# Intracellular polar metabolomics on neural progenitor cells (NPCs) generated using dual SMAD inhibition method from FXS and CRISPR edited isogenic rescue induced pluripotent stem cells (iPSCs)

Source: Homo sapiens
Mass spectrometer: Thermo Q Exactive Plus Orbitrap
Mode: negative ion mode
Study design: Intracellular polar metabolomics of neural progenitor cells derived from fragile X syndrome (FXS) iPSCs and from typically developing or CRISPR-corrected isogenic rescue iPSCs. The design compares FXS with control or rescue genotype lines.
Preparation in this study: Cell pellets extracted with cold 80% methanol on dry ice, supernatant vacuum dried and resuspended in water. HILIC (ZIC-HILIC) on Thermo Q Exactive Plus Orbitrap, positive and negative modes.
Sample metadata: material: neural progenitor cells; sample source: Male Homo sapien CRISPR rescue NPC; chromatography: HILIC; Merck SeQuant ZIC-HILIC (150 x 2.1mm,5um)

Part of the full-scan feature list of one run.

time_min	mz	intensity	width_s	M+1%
0.13	94.979	9.0e6	13	-
0.28	106.040	1.4e7	14	-
0.28	131.035	1.0e6	9	-
0.47	132.056	3.2e6	97	-
0.49	91.029	1.8e6	39	-
0.57	94.979	8.8e6	9	-
0.59	116.927	2.4e6	51	-
0.64	94.979	8.9e6	22	-
0.73	106.040	1.3e7	14	-
0.73	105.045	1.0e6	39	9
0.78	131.035	1.2e6	12	-
0.97	131.035	1.2e6	13	-
1.12	94.979	9.0e6	9	-
1.17	83.024	2.7e6	19	-
1.17	91.029	1.4e6	19	7
1.17	131.035	9.9e5	7	-
1.34	94.979	8.6e6	7	-
1.34	154.946	1.6e6	16	-
1.43	106.040	1.2e7	12	-
1.43	131.035	1.0e6	6	-
1.48	94.979	8.7e6	10	-
1.55	154.946	1.6e6	16	-
1.70	134.046	5.8e6	6	-
1.77	773.535	3.8e6	9	45
1.77	747.520	9.6e5	9	-
1.80	473.283	9.2e5	9	32
1.82	132.056	5.1e6	7	8
1.82	83.024	4.7e6	20	3
1.82	145.051	3.8e6	9	6
1.82	121.051	1.8e6	11	-
1.82	130.040	1.7e6	7	-
1.82	92.024	1.6e6	11	-
1.82	786.530	1.5e6	10	43
1.82	133.051	1.5e6	11	-
1.82	105.045	1.5e6	11	-
1.82	885.551	1.3e6	10	52
1.82	122.035	1.2e6	7	-
1.82	150.066	1.2e6	10	-
1.82	175.062	9.3e5	7	-
1.82	265.148	2.8e6	7	14
1.82	485.283	2.2e6	9	31
1.86	283.264	1.9e7	9	19
1.86	742.541	9.7e5	23	46
1.87	281.249	3.4e6	13	20
1.89	255.233	3.4e7	11	18
1.94	227.201	4.5e6	10	16
1.94	818.557	1.5e6	16	46
1.94	374.245	1.3e6	7	22
1.96	820.572	2.5e6	20	47
1.96	792.541	1.6e6	17	45
1.96	236.096	1.2e6	8	11
1.98	199.170	1.6e6	11	15
1.98	846.588	1.4e6	19	52
1.98	205.159	1.3e6	11	15
2.05	134.046	6.1e6	21	-
2.08	157.122	3.7e6	6	-
2.08	131.035	1.4e6	10	-
2.08	171.138	1.1e6	11	10
2.13	478.294	1.2e6	11	27
2.13	221.082	2.2e6	8	14
2.15	143.107	2.3e6	4	-
2.29	131.035	1.1e6	10	9
2.32	129.091	5.9e6	10	8
2.39	129.055	5.0e6	6	6
2.41	115.075	4.4e6	7	6
2.43	122.897	2.5e6	6	-
2.43	131.035	1.0e6	7	-
2.46	120.900	2.4e7	7	-
2.46	89.023	1.6e6	4	-
2.48	132.056	6.9e6	11	7
2.48	131.035	2.5e6	4	-
2.48	118.040	2.3e6	6	-
2.48	171.067	2.3e6	14	-
2.48	157.051	2.1e6	13	-
2.48	148.051	2.1e6	9	-
2.48	133.051	2.0e6	13	-
2.48	159.067	1.6e6	14	9
2.48	147.067	1.4e6	14	-
2.48	198.078	1.2e6	13	-
2.51	118.903	8.0e7	13	1
2.51	116.906	7.9e7	13	-
2.51	160.896	2.3e7	13	3
2.51	164.890	7.8e6	13	3
2.51	122.897	3.2e6	9	-
2.51	222.897	1.8e6	13	-
2.51	224.894	1.8e6	14	-
2.53	161.045	3.1e6	168	-
2.55	135.044	3.8e6	24	8
2.58	106.040	1.9e7	23	-
2.58	134.046	6.9e6	53	-
2.58	83.024	4.5e6	7	-
2.58	91.029	2.7e6	14	5
2.58	92.024	1.8e6	17	-
2.58	120.055	1.6e6	9	-
2.58	118.040	1.5e6	36	-
2.58	105.045	1.4e6	16	7
2.58	136.050	1.4e6	21	-
2.58	124.050	1.3e6	14	-
2.58	107.024	1.1e6	7	-
2.60	109.039	4.1e6	16	-
2.60	131.035	1.7e6	7	-
2.60	148.051	1.6e6	7	-
2.60	82.040	1.2e6	19	-
2.60	81.044	1.0e6	17	-
2.67	94.979	7.8e6	36	-
2.67	180.033	1.1e6	16	-
2.72	91.021	1.0e6	19	-
2.72	125.023	9.9e5	39	9
2.79	94.979	8.2e6	6	-
2.86	131.035	9.5e5	7	-
2.94	101.060	2.0e6	30	-
3.01	131.035	1.5e6	10	7
3.01	120.056	1.3e6	27	7
3.03	83.024	4.0e6	19	-
3.03	109.039	3.2e6	47	-
3.06	190.054	4.0e6	29	-
3.06	121.028	1.4e6	9	-
3.06	311.169	9.4e5	153	-
3.13	84.942	7.6e6	6	-
3.13	86.939	1.3e6	6	-
3.15	82.945	1.5e7	6	-
3.15	125.023	9.8e5	6	-
3.18	84.942	1.0e7	4	-
3.18	130.929	5.0e6	7	3
3.18	353.049	3.0e6	14	23
3.20	126.935	4.2e7	14	2
3.22	82.945	1.5e7	9	1
3.22	86.939	1.8e6	10	-
3.25	83.024	4.2e6	6	4
3.25	82.028	1.6e6	6	-
3.25	131.035	1.2e6	7	-
3.27	134.046	5.9e6	65	-
3.27	128.034	1.0e6	146	-
3.30	94.979	9.4e6	29	-
3.34	131.035	1.3e6	6	-
3.37	176.038	9.7e5	20	-
3.53	132.056	3.8e6	60	-
3.53	109.039	3.2e6	16	-
3.53	91.029	1.9e6	89	6
3.53	131.035	1.5e6	7	-
3.53	118.040	1.4e6	49	-
3.53	128.034	1.0e6	100	-
3.53	75.007	1.0e6	99	-
3.58	154.946	1.7e6	80	-
3.61	106.040	1.0e7	11	-
3.61	131.035	1.1e6	7	-
3.61	203.001	9.8e5	13	-
3.63	87.044	9.8e5	32	-
3.73	168.066	2.9e6	16	10
3.80	106.040	1.1e7	4	-
3.82	94.979	9.6e6	6	-
3.92	94.979	9.2e6	7	-
3.94	106.040	1.1e7	12	-
3.94	131.035	1.1e6	13	-
3.97	162.022	1.1e6	9	-
4.01	232.924	9.6e5	69	-
4.04	94.979	9.8e6	10	-
4.04	172.957	4.4e6	92	-
4.04	154.946	1.9e6	16	-
4.04	162.022	1.2e6	10	8
4.09	109.039	2.7e6	42	-
4.11	106.040	1.3e7	9	-
4.11	131.035	1.3e6	7	6
4.18	132.011	1.7e6	6	-
4.21	87.007	2.2e6	16	-
4.28	132.011	3.2e6	7	-
4.28	92.974	1.6e6	16	-
4.30	89.023	1.7e6	105	-
4.32	110.975	2.8e6	13	-
4.35	132.056	2.6e6	11	-
4.35	118.040	1.1e6	11	7
4.37	131.035	9.6e5	9	-
4.40	94.979	9.5e6	10	-
4.42	88.039	1.8e6	10	-
4.44	218.103	8.0e7	26	10
4.44	437.215	6.2e6	16	20
4.44	134.046	5.8e6	43	-
4.44	146.081	1.3e6	24	-
4.49	106.040	1.2e7	21	-
4.49	131.035	1.5e6	6	-
4.51	89.023	1.7e6	21	-
4.54	82.953	1.3e6	6	-
4.59	132.056	3.1e6	43	-
4.59	88.039	2.2e6	14	3
4.59	130.050	1.7e6	7	-
4.59	131.035	1.2e6	7	-
4.66	392.069	1.1e6	34	-
4.68	130.050	2.1e6	6	5
4.71	94.979	1.1e7	6	-
4.71	131.035	1.1e6	7	-
4.71	125.023	1.0e6	7	-
4.80	131.035	1.6e6	6	-
4.80	190.072	9.9e5	20	-
4.85	164.071	1.1e7	16	10
4.92	154.946	2.0e6	16	-
4.97	89.023	7.3e6	6	-
4.97	109.040	3.0e6	36	-
4.99	82.028	1.6e6	31	-
5.04	94.979	1.4e7	21	-
5.04	109.039	2.1e6	6	-
5.06	160.061	5.8e6	16	7
5.06	154.946	2.6e6	17	-
5.06	232.925	1.3e6	27	-
5.06	116.034	9.5e5	17	-
5.09	89.023	1.7e8	9	-
5.09	133.051	1.1e6	66	-
5.11	172.957	6.3e6	29	-
5.13	94.979	1.5e7	16	-
5.13	76.969	4.5e6	161	-
5.13	166.053	1.5e6	176	-
5.13	270.976	9.5e5	10	-
5.16	106.040	2.3e7	6	6
5.16	132.056	6.0e6	6	-
5.16	90.026	5.8e6	14	-
5.16	109.039	4.6e6	13	-
5.16	131.035	3.1e6	6	-
5.16	91.029	2.8e6	6	6
5.16	118.040	2.6e6	6	-
5.16	121.051	2.6e6	17	-
5.16	148.051	2.2e6	6	-
5.16	157.051	2.2e6	6	-
5.16	133.051	2.2e6	4	-
5.16	120.056	2.2e6	19	-
5.16	130.040	2.1e6	17	-
5.16	92.024	2.1e6	6	-
5.16	122.035	2.0e6	6	-
5.16	105.045	1.9e6	17	-
5.16	163.062	1.8e6	6	-
5.16	136.051	1.8e6	17	-
5.16	159.067	1.7e6	19	-
5.16	186.078	1.6e6	6	-
5.16	175.062	1.4e6	6	-
5.16	150.066	1.3e6	6	-
5.16	89.020	1.2e6	9	-
5.16	91.027	1.2e6	17	13
5.16	82.040	1.2e6	6	-
5.16	81.044	1.2e6	6	-
5.16	107.024	1.2e6	6	-
5.16	123.055	1.2e6	56	-
5.16	172.062	1.1e6	6	-
5.16	110.035	1.1e6	26	-
5.16	108.019	1.0e6	14	-
5.16	198.078	9.7e5	10	-
5.18	187.041	5.0e6	13	6
5.18	186.045	1.4e6	13	7
5.21	125.023	1.3e6	9	-
5.21	146.045	1.1e6	13	-
5.21	221.012	1.1e6	10	6
5.23	89.023	1.6e8	10	-
5.28	82.028	1.3e6	11	-
5.28	125.023	1.1e6	6	-
5.30	83.024	3.0e6	11	3
5.30	131.035	1.8e6	6	-
5.30	121.051	1.5e6	10	-
5.30	146.965	1.1e6	9	-
5.30	136.051	1.1e6	10	-
5.35	130.086	1.1e7	16	7
5.40	411.057	1.2e6	6	17
5.42	89.023	4.9e7	6	5
5.42	217.083	2.0e6	11	10
5.44	75.007	9.9e5	8	-
5.49	455.182	2.7e6	14	-
5.51	79.955	1.9e6	8	-
5.54	129.037	1.5e6	7	-
5.56	76.969	5.6e6	20	-
5.56	107.035	5.4e6	6	-
5.56	132.056	3.7e6	6	-
5.56	237.081	3.2e6	18	-
5.56	145.051	2.9e6	7	-
5.56	122.975	2.4e6	11	-
5.56	130.040	9.6e5	4	-
5.57	497.173	2.2e6	36	-
5.58	79.955	2.6e6	7	-
5.59	237.091	5.1e8	17	8
5.59	475.190	5.4e7	14	19
5.61	238.089	2.6e6	18	-
5.61	259.073	1.5e6	27	-
5.61	235.076	1.5e6	3	-
5.63	128.034	3.2e7	17	-
5.63	130.086	1.0e7	17	-
5.63	237.107	1.4e6	14	-
5.63	237.209	9.9e5	14	-
5.63	95.979	9.9e5	8	-
5.65	106.040	2.0e7	7	-
5.65	107.035	9.0e6	6	-
5.65	109.040	4.3e6	6	-
5.65	132.056	4.3e6	6	-
5.65	83.024	4.1e6	6	-
5.65	237.079	3.4e6	17	-
5.65	91.029	2.4e6	8	-
5.65	131.035	2.2e6	8	-
5.65	148.051	1.9e6	6	-
5.65	163.062	1.8e6	6	-
5.65	171.067	1.7e6	10	-
5.65	130.040	1.5e6	6	-
5.65	133.051	1.4e6	4	-
5.65	120.056	1.4e6	11	-
5.65	186.078	1.3e6	6	-
5.65	159.067	1.3e6	10	-
5.65	150.066	1.2e6	6	-
5.65	110.035	9.4e5	6	-
5.68	94.979	2.0e7	24	-
5.68	125.023	1.3e6	17	-
5.70	89.023	1.4e7	11	-
5.70	134.046	6.2e6	47	-
5.75	122.975	2.5e6	6	-
5.75	131.035	1.8e6	6	-
5.77	106.040	1.2e7	26	6
5.77	107.035	6.7e6	24	-
5.77	76.969	5.7e6	11	-
5.77	145.051	3.1e6	13	8
5.77	91.029	1.4e6	6	-
5.77	121.051	1.3e6	13	-
5.77	157.051	1.1e6	36	-
5.77	134.035	1.1e6	26	-
5.77	118.040	1.1e6	18	-
5.77	82.028	1.1e6	23	6
5.77	92.024	1.1e6	26	-
5.77	148.043	1.1e6	8	-
5.77	130.040	9.9e5	18	-
5.77	122.035	9.4e5	7	-
5.80	94.979	1.9e7	6	-
5.82	146.045	4.3e6	4	-
5.82	429.119	1.6e6	11	15
5.84	144.029	1.1e6	7	-
5.87	94.979	2.1e7	10	-
5.87	89.023	9.5e6	11	-
5.87	132.056	2.7e6	21	-
5.87	116.034	1.6e6	6	-
5.89	146.045	2.5e7	6	-
5.89	411.057	2.7e6	12	16
5.94	489.034	9.5e5	13	21
5.96	116.034	2.8e6	14	5
5.96	147.048	1.7e6	17	-
5.96	74.023	1.6e6	17	-
5.96	98.023	1.2e6	20	6
5.99	172.957	3.5e6	7	-
5.99	124.990	1.0e6	16	-
6.01	154.946	1.8e6	7	-
6.06	94.979	2.1e7	13	-
6.08	89.023	7.7e6	16	-
6.18	76.969	5.8e6	10	-
6.25	94.979	2.3e7	13	-
6.30	122.975	2.6e6	74	-
6.32	89.023	6.7e6	30	-
6.34	191.019	1.4e6	24	8
6.37	129.018	2.1e6	50	5
6.42	166.053	1.3e6	99	-
6.46	116.070	1.1e7	14	6
6.54	94.979	2.2e7	11	-
6.58	132.056	2.7e6	26	-
6.58	109.039	2.5e6	19	-
6.58	91.029	1.3e6	17	-
6.58	131.035	1.2e6	7	-
6.61	148.051	9.9e5	17	9
6.63	94.979	2.5e7	11	-
6.68	237.091	1.2e7	3	9
6.68	128.034	1.6e6	26	-
6.68	411.057	9.3e5	3	18
6.70	133.013	1.3e6	61	-
6.73	114.055	2.7e7	14	6
6.73	96.976	9.4e5	27	-
6.77	94.979	2.4e7	9	-
6.77	180.066	1.2e7	14	10
6.77	354.032	2.1e6	13	-
6.77	116.070	1.0e6	13	-
6.77	151.060	9.7e5	14	-
6.80	76.969	6.7e6	29	-
6.80	192.087	1.6e6	34	9
6.80	131.034	1.4e6	24	-
6.87	232.924	2.3e6	57	-
6.87	170.996	1.6e6	19	-
6.94	172.957	1.1e7	63	-
6.94	154.946	4.5e6	59	-
6.94	95.979	1.4e6	109	-
6.94	173.957	1.1e6	63	18
6.99	133.013	2.1e6	31	5
7.01	94.979	2.5e7	11	-
7.06	76.969	6.4e6	17	-
7.08	132.056	2.7e6	16	-
7.08	131.034	1.6e6	19	-
7.08	118.040	1.5e6	13	-
7.08	157.051	1.3e6	11	8
7.08	91.029	1.1e6	11	-
7.08	130.040	1.1e6	11	-
7.08	171.067	1.1e6	16	-
7.11	113.023	1.7e6	24	6
7.13	125.023	1.5e6	90	-
7.13	101.023	1.2e6	111	-
7.15	122.975	9.6e5	10	-
7.15	367.105	9.3e5	10	13
7.18	135.029	4.2e7	14	4
7.18	111.019	3.1e6	19	4
7.18	75.007	1.5e6	33	-
7.18	287.052	3.3e6	16	-
7.20	94.979	2.0e7	16	-
7.30	215.032	1.2e7	14	7
7.34	197.807	1.5e6	13	-
7.37	226.996	8.3e6	14	7
7.37	107.035	4.1e6	9	-
